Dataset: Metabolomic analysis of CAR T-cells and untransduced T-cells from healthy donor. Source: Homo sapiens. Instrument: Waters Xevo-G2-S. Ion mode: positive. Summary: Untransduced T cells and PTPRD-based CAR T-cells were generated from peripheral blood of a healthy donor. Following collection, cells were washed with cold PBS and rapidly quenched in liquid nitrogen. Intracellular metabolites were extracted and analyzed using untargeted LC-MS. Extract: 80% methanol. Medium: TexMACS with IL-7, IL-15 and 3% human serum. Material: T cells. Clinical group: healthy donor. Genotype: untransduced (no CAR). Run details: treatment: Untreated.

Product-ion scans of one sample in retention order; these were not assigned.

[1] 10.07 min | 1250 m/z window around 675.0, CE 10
• 475.3 — 100
• 85.0 — 80
• 242.3 — 54
• 279.1 — 44
• 201.1 — 40
• 186.2 — 24
• 476.3 — 23
• 142.2 — 20
• 136.1 — 16
• 99.0 — 13
• 97.0 — 12
• 125.0 — 11
• 98.0 — 11
• 243.3 — 10
• 107.0 — 9
• 104.0 — 9
• 139.0 — 9
• 280.1 — 9
• 215.1 — 8
• 611.4 — 8
• 100.1 — 8
• 349.2 — 8
• 156.9 — 8
• 699.5 — 7
• 371.2 — 7
• 437.3 — 7
• 787.5 — 7
• 110.0 — 7
• 126.0 — 7
• 305.2 — 6
• 393.2 — 6
• 133.1 — 6
• 625.4 — 6
• 123.0 — 6
• 173.1 — 6
• 199.0 — 6

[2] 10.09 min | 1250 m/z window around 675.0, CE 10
• 85.0 — 100
• 242.3 — 71
• 279.1 — 55
• 475.3 — 55
• 201.1 — 48
• 186.2 — 29
• 142.2 — 22
• 136.1 — 20
• 99.0 — 18
• 97.0 — 16
• 243.3 — 16
• 125.0 — 15
• 98.0 — 15
• 476.3 — 13
• 107.0 — 12
• 280.1 — 11
• 648.4 — 11
• 415.3 — 11
• 104.0 — 10
• 139.0 — 10
• 349.2 — 10
• 156.9 — 10
• 100.1 — 9
• 393.2 — 9
• 481.3 — 9
• 199.0 — 9
• 123.0 — 9
• 126.0 — 9
• 437.3 — 9
• 133.1 — 8
• 110.0 — 8
• 625.4 — 8
• 787.5 — 8
• 611.4 — 8
• 305.2 — 8
• 173.1 — 8

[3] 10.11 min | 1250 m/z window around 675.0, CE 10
• 85.0 — 100
• 242.3 — 70
• 279.1 — 57
• 201.1 — 53
• 648.4 — 40
• 475.3 — 33
• 186.2 — 32
• 648.9 — 27
• 142.2 — 25
• 136.1 — 20
• 97.0 — 17
• 415.3 — 17
• 99.0 — 16
• 125.0 — 15
• 243.3 — 14
• 98.0 — 13
• 107.0 — 13
• 104.0 — 11
• 280.1 — 11
• 447.3 — 10
• 156.9 — 10
• 100.1 — 10
• 481.3 — 10
• 139.0 — 9
• 133.1 — 9
• 110.0 — 9
• 305.2 — 9
• 649.4 — 9
• 437.3 — 9
• 393.2 — 9
• 1273.8 — 9
• 349.2 — 9
• 126.0 — 8
• 173.1 — 8
• 123.0 — 8
• 214.9 — 8

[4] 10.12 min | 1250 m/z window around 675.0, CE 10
• 85.0 — 100
• 242.3 — 70
• 279.1 — 61
• 201.1 — 52
• 648.4 — 47
• 648.9 — 33
• 186.2 — 31
• 142.2 — 24
• 415.3 — 24
• 475.3 — 24
• 136.1 — 22
• 99.0 — 18
• 97.0 — 17
• 447.3 — 15
• 681.4 — 15
• 98.0 — 14
• 125.0 — 14
• 243.3 — 14
• 107.0 — 12
• 280.1 — 12
• 649.4 — 12
• 139.0 — 11
• 1273.8 — 10
• 104.0 — 10
• 305.2 — 10
• 126.0 — 10
• 100.1 — 10
• 133.1 — 10
• 481.3 — 9
• 349.2 — 9
• 156.9 — 9
• 439.9 — 9
• 437.3 — 9
• 123.0 — 9
• 110.0 — 9
• 669.5 — 9

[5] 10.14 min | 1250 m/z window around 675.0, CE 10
• 85.0 — 100
• 242.3 — 67
• 279.1 — 59
• 201.1 — 52
• 415.3 — 31
• 648.4 — 31
• 186.2 — 28
• 142.2 — 22
• 648.9 — 21
• 136.1 — 20
• 447.3 — 20
• 99.0 — 17
• 97.0 — 15
• 475.3 — 15
• 125.0 — 14
• 98.0 — 13
• 243.3 — 13
• 681.4 — 12
• 107.0 — 12
• 280.1 — 12
• 104.0 — 11
• 156.9 — 10
• 139.0 — 10
• 481.3 — 10
• 743.5 — 10
• 305.2 — 9
• 623.4 — 9
• 100.1 — 9
• 198.9 — 9
• 110.0 — 9
• 437.3 — 8
• 349.2 — 8
• 669.5 — 8
• 126.0 — 8
• 393.2 — 8
• 133.1 — 8

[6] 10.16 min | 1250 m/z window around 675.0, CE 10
• 85.0 — 100
• 242.3 — 71
• 279.1 — 57
• 201.1 — 47
• 415.3 — 41
• 186.2 — 28
• 447.3 — 24
• 142.2 — 23
• 136.1 — 21
• 99.0 — 18
• 648.4 — 17
• 97.0 — 15
• 98.0 — 15
• 125.0 — 14
• 243.3 — 13
• 280.1 — 12
• 475.3 — 12
• 107.0 — 11
• 669.5 — 11
• 552.3 — 10
• 648.9 — 10
• 126.0 — 10
• 139.0 — 10
• 104.0 — 10
• 743.5 — 10
• 156.9 — 9
• 305.2 — 9
• 393.2 — 9
• 100.1 — 9
• 481.3 — 9
• 437.3 — 9
• 198.9 — 9
• 416.3 — 8
• 525.3 — 8
• 133.1 — 8
• 349.2 — 8

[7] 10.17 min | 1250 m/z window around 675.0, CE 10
• 85.0 — 100
• 242.3 — 74
• 279.1 — 57
• 201.1 — 52
• 415.3 — 49
• 447.3 — 30
• 186.2 — 30
• 142.2 — 23
• 136.1 — 20
• 99.0 — 17
• 125.0 — 16
• 97.0 — 15
• 243.3 — 15
• 98.0 — 13
• 107.0 — 13
• 280.1 — 12
• 669.5 — 12
• 743.5 — 11
• 156.9 — 11
• 104.0 — 11
• 139.0 — 11
• 126.0 — 10
• 110.0 — 10
• 393.2 — 10
• 100.1 — 10
• 416.3 — 10
• 349.2 — 9
• 214.9 — 9
• 238.2 — 9
• 481.3 — 8
• 475.3 — 8
• 437.3 — 8
• 133.1 — 8
• 101.0 — 8
• 648.4 — 8
• 173.1 — 8

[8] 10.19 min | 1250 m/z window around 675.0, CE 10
• 85.0 — 100
• 242.3 — 69
• 279.1 — 58
• 415.3 — 52
• 201.1 — 50
• 447.3 — 33
• 186.2 — 30
• 142.2 — 23
• 136.1 — 20
• 99.0 — 18
• 425.3 — 16
• 125.0 — 16
• 519.3 — 15
• 97.0 — 14
• 98.0 — 14
• 743.5 — 13
• 243.3 — 13
• 107.0 — 12
• 416.3 — 12
• 280.1 — 11
• 156.9 — 11
• 669.5 — 11
• 393.2 — 10
• 139.0 — 10
• 100.1 — 10
• 110.0 — 10
• 481.3 — 9
• 104.0 — 9
• 123.0 — 9
• 214.9 — 9
• 437.3 — 9
• 126.0 — 9
• 305.2 — 9
• 133.1 — 9
• 655.4 — 9
• 349.2 — 8

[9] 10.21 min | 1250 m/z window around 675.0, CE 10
• 519.3 — 100
• 85.0 — 89
• 242.3 — 61
• 279.1 — 51
• 415.3 — 47
• 201.1 — 44
• 425.3 — 36
• 447.3 — 27
• 520.3 — 26
• 186.2 — 25
• 142.2 — 20
• 136.1 — 18
• 99.0 — 15
• 670.4 — 15
• 97.0 — 14
• 125.0 — 13
• 743.5 — 12
• 98.0 — 12
• 107.0 — 12
• 243.3 — 11
• 280.1 — 11
• 215.1 — 10
• 416.3 — 9
• 344.2 — 9
• 100.1 — 9
• 669.5 — 9
• 412.3 — 9
• 156.9 — 9
• 426.3 — 9
• 670.9 — 8
• 126.0 — 8
• 214.9 — 8
• 104.0 — 8
• 139.0 — 8
• 123.0 — 8
• 199.0 — 8

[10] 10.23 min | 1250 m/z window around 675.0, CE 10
• 519.3 — 100
• 85.0 — 36
• 520.3 — 27
• 242.3 — 25
• 279.1 — 22
• 415.3 — 20
• 201.1 — 19
• 425.3 — 17
• 670.4 — 15
• 447.3 — 11
• 186.2 — 10
• 215.1 — 10
• 670.9 — 9
• 142.2 — 9
• 136.1 — 7
• 521.3 — 6
• 99.0 — 6
• 97.0 — 6
• 125.0 — 5
• 243.3 — 5
• 98.0 — 5
• 107.0 — 5
• 280.1 — 5
• 535.3 — 4
• 743.5 — 4
• 416.3 — 4
• 671.4 — 4
• 426.3 — 4
• 104.0 — 4
• 437.3 — 4
• 133.1 — 3
• 139.0 — 3
• 156.9 — 3
• 214.9 — 3
• 349.2 — 3
• 110.0 — 3

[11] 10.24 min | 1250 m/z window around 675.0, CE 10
• 519.3 — 100
• 85.0 — 37
• 520.3 — 27
• 242.3 — 25
• 279.1 — 20
• 201.1 — 18
• 415.3 — 17
• 670.4 — 16
• 425.3 — 11
• 670.9 — 10
• 186.2 — 10
• 447.3 — 10
• 215.1 — 10
• 142.2 — 8
• 136.1 — 8
• 347.3 — 7
• 521.3 — 6
• 99.0 — 6
• 97.0 — 6
• 243.3 — 5
• 125.0 — 5
• 98.0 — 5
• 671.4 — 4
• 107.0 — 4
• 133.1 — 4
• 535.3 — 4
• 280.1 — 4
• 139.0 — 4
• 156.9 — 4
• 349.2 — 4
• 743.5 — 4
• 416.3 — 4
• 100.1 — 3
• 437.3 — 3
• 393.2 — 3
• 104.0 — 3

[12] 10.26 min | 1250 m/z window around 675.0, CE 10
• 519.3 — 100
• 85.0 — 63
• 242.3 — 43
• 279.1 — 36
• 201.1 — 31
• 415.3 — 26
• 520.3 — 25
• 670.4 — 18
• 186.2 — 17
• 447.3 — 16
• 347.3 — 15
• 136.1 — 14
• 142.2 — 14
• 99.0 — 11
• 670.9 — 11
• 215.1 — 10
• 98.0 — 9
• 125.0 — 9
• 97.0 — 9
• 243.3 — 8
• 425.3 — 8
• 107.0 — 8
• 280.1 — 7
• 104.0 — 7
• 139.0 — 7
• 521.3 — 6
• 156.9 — 6
• 100.1 — 6
• 393.2 — 6
• 133.1 — 6
• 123.0 — 6
• 349.2 — 6
• 437.3 — 6
• 126.0 — 6
• 110.0 — 6
• 481.3 — 5
